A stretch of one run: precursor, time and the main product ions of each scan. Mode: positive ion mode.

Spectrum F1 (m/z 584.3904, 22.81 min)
mass = np.array([584.3898, 226.9517, 242.9250])
intensity = np.array([100, 4, 4])

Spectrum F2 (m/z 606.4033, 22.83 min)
mass = np.array([606.4038, 265.9634, 226.9518, 129.9874, 90.9769])
intensity = np.array([100, 18, 8, 4, 3])

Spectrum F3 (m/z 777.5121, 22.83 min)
mass = np.array([777.5134, 265.9642, 509.2743])
intensity = np.array([100, 5, 5])

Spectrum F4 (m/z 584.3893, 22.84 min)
mass = np.array([584.3904, 242.9255, 226.9528, 90.9772])
intensity = np.array([100, 5, 4, 3])

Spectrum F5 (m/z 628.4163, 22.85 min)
mass = np.array([628.4166, 628.7609])
intensity = np.array([100, 3])

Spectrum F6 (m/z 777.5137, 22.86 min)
mass = np.array([777.5135, 226.9513, 743.9966, 265.9623])
intensity = np.array([100, 6, 5, 5])

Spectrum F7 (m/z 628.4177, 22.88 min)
mass = np.array([628.4165, 628.7567])
intensity = np.array([100, 4])

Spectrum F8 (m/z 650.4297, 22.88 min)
mass = np.array([650.4296, 242.9247])
intensity = np.array([100, 4])

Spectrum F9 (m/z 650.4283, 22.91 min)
mass = np.array([650.4298, 242.9254, 648.4525])
intensity = np.array([100, 4, 3])

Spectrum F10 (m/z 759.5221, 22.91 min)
mass = np.array([759.5239, 226.9526, 757.0293, 757.5305, 90.9769])
intensity = np.array([100, 7, 6, 5, 4])

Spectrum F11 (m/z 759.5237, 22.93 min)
mass = np.array([759.5245, 757.5797, 757.0312, 757.5369, 226.9532])
intensity = np.array([100, 5, 5, 3, 3])

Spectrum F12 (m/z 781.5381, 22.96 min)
mass = np.array([781.5376, 779.5213, 265.9620, 226.9509])
intensity = np.array([100, 6, 5, 4])

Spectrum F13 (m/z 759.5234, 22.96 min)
mass = np.array([759.5220, 757.5790, 311.2948, 757.0317])
intensity = np.array([100, 7, 3, 2])

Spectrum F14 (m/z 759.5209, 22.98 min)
mass = np.array([759.5221, 757.5787, 757.0295, 311.2932, 309.2799])
intensity = np.array([100, 4, 2, 2, 2])

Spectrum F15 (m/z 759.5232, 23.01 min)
mass = np.array([759.5233, 311.2948, 757.5749, 309.2788])
intensity = np.array([100, 3, 2, 2])

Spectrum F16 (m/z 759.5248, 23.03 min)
mass = np.array([759.5227, 311.2953, 757.0338, 309.2798])
intensity = np.array([100, 2, 1, 1])

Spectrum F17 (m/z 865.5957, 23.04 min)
mass = np.array([865.5958, 863.5781])
intensity = np.array([100, 6])

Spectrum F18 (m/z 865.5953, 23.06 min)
mass = np.array([865.5956, 177.0893, 863.5784, 257.0789])
intensity = np.array([100, 2, 2, 1])

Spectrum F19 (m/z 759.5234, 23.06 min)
mass = np.array([759.5235, 311.2955, 309.2805])
intensity = np.array([100, 2, 2])

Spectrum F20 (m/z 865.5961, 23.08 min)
mass = np.array([865.5955, 177.0890, 192.1121, 257.0789, 191.1046, 697.4785, 863.5798])
intensity = np.array([100, 2, 1, 1, 1, 1, 1])

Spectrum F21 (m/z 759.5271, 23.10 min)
mass = np.array([759.5236, 311.2964, 309.2791])
intensity = np.array([100, 1, 1])

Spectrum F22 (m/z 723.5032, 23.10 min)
mass = np.array([723.5016, 721.9785, 720.9733, 721.4771])
intensity = np.array([100, 8, 7, 7])

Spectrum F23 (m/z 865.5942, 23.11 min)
mass = np.array([865.5947, 177.0882, 192.1118, 191.1045, 257.0783, 863.5753])
intensity = np.array([100, 1, 1, 1, 1, 1])

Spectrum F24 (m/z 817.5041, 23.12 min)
mass = np.array([749.5159, 750.5197, 751.5215, 495.2923, 771.4993, 85.0283])
intensity = np.array([100, 44, 13, 4, 3, 2])

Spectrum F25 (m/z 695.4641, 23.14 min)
mass = np.array([695.4633, 694.4494])
intensity = np.array([100, 4])

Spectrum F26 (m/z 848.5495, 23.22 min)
mass = np.array([848.5488, 566.2944, 113.0227])
intensity = np.array([100, 4, 3])

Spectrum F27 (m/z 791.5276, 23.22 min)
mass = np.array([791.5275, 723.5016, 760.0244, 759.5223, 509.2695, 724.5046])
intensity = np.array([100, 5, 4, 3, 3, 2])

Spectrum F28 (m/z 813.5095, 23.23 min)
mass = np.array([813.5100, 104.9920, 749.5148])
intensity = np.array([100, 5, 4])

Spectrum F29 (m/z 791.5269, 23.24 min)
mass = np.array([791.5277, 723.5020, 509.2743, 523.2878, 724.5045, 537.3021, 760.0226, 759.5209])
intensity = np.array([100, 3, 2, 2, 2, 2, 2, 1])

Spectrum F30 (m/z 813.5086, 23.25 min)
mass = np.array([813.5099, 104.9928, 531.2530, 559.2847])
intensity = np.array([100, 3, 3, 3])

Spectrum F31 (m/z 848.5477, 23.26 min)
mass = np.array([848.5488, 847.6212])
intensity = np.array([100, 4])

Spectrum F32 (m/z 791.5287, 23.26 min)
mass = np.array([791.5281, 723.5008, 509.2734, 789.5048, 724.5038, 615.4973, 537.3015, 523.2908])
intensity = np.array([100, 4, 4, 2, 2, 2, 2, 1])

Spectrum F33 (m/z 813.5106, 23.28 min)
mass = np.array([813.5099, 104.9926, 531.2535, 749.5184])
intensity = np.array([100, 6, 3, 3])

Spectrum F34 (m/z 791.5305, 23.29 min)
mass = np.array([791.5274, 723.5013, 724.5042, 509.2718, 789.5210])
intensity = np.array([100, 10, 4, 3, 2])

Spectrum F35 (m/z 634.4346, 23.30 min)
mass = np.array([634.4333, 226.9523, 90.9764, 362.9292])
intensity = np.array([100, 12, 4, 3])

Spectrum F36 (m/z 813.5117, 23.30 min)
mass = np.array([813.5096, 781.5332, 104.9922, 782.0390])
intensity = np.array([100, 5, 4, 4])

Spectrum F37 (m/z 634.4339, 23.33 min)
mass = np.array([634.4335, 226.9515, 90.9762, 362.9280])
intensity = np.array([100, 21, 6, 5])

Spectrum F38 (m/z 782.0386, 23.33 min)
mass = np.array([781.5364, 782.0373])
intensity = np.array([100, 81])

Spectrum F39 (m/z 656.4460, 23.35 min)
mass = np.array([656.4470, 655.4399, 655.9415])
intensity = np.array([100, 39, 33])

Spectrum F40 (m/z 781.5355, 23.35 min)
mass = np.array([781.5358, 780.5222])
intensity = np.array([100, 3])

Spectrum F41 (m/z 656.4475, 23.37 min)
mass = np.array([656.4462, 655.4386, 655.9403])
intensity = np.array([100, 45, 32])

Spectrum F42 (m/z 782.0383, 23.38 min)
mass = np.array([782.0385, 779.5239, 780.5245, 129.9874])
intensity = np.array([100, 4, 3, 3])

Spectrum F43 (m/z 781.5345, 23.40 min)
mass = np.array([781.5368, 779.5235, 265.9632, 309.2792])
intensity = np.array([100, 4, 2, 2])

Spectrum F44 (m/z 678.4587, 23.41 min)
mass = np.array([678.4590, 70.0652])
intensity = np.array([100, 3])

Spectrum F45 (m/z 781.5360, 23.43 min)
mass = np.array([781.5352, 779.5231, 311.2944])
intensity = np.array([100, 4, 2])

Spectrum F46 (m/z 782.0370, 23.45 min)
mass = np.array([782.0377, 779.5207, 780.5237, 233.0757])
intensity = np.array([100, 3, 3, 2])

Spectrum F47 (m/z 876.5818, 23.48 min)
mass = np.array([876.5811, 86.0594, 90.9773, 226.9521, 401.9387, 265.9630])
intensity = np.array([100, 9, 7, 6, 6, 5])

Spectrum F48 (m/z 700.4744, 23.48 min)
mass = np.array([700.4734, 226.9516, 90.9768, 362.9279, 430.9154, 294.9397, 158.9642])
intensity = np.array([100, 20, 16, 12, 5, 4, 4])

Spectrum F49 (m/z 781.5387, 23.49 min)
mass = np.array([781.5370, 309.2781])
intensity = np.array([100, 2])

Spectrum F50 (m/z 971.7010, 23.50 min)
mass = np.array([971.7017, 430.9157, 226.9521, 362.9262, 90.9764, 158.9634])
intensity = np.array([100, 6, 4, 4, 4, 3])

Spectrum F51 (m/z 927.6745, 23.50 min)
mass = np.array([927.6761, 226.9521])
intensity = np.array([100, 3])

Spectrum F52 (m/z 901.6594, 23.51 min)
mass = np.array([901.6611, 899.5660, 899.6514])
intensity = np.array([100, 13, 10])

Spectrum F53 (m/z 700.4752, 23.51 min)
mass = np.array([700.4741, 226.9522, 90.9769, 362.9277, 430.9159, 294.9381, 158.9639])
intensity = np.array([100, 20, 13, 12, 5, 4, 4])

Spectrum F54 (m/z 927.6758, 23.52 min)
mass = np.array([927.6751, 90.9769, 226.9527])
intensity = np.array([100, 1, 1])

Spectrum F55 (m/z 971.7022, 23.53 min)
mass = np.array([971.7015, 430.9154, 90.9773, 362.9278, 226.9522])
intensity = np.array([100, 4, 3, 3, 2])

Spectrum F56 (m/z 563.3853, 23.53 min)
mass = np.array([563.3850, 226.9517, 90.9769, 561.3976, 362.9261])
intensity = np.array([100, 21, 5, 5, 4])

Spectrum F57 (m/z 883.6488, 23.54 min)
mass = np.array([883.6497, 814.5134])
intensity = np.array([100, 2])

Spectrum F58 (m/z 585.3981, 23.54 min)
mass = np.array([585.3984])
intensity = np.array([100])

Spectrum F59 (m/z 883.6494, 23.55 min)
mass = np.array([883.6484, 226.9520])
intensity = np.array([100, 2])

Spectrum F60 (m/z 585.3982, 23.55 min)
mass = np.array([585.3984])
intensity = np.array([100])

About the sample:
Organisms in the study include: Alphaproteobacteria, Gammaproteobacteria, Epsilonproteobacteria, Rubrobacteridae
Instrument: maXis
Preparation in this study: Cultures (100 mL, mostly ASW/HD 1:10) grown 3-5 days; biomass extracted with acetone, reconstituted in acetonitrile; UPLC C18 column, positive ESI, Bruker maXis HD QToF, data-dependent MS/MS.
Method: C18 reversed phase, positive ESI, maXis QToF
Material: bacterial cells
Extract: acetone extract of biomass
Title: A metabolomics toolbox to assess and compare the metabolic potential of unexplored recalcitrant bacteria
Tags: recalcitrant bacteria, marine bacteria, soil bacteria, novel bacteria species
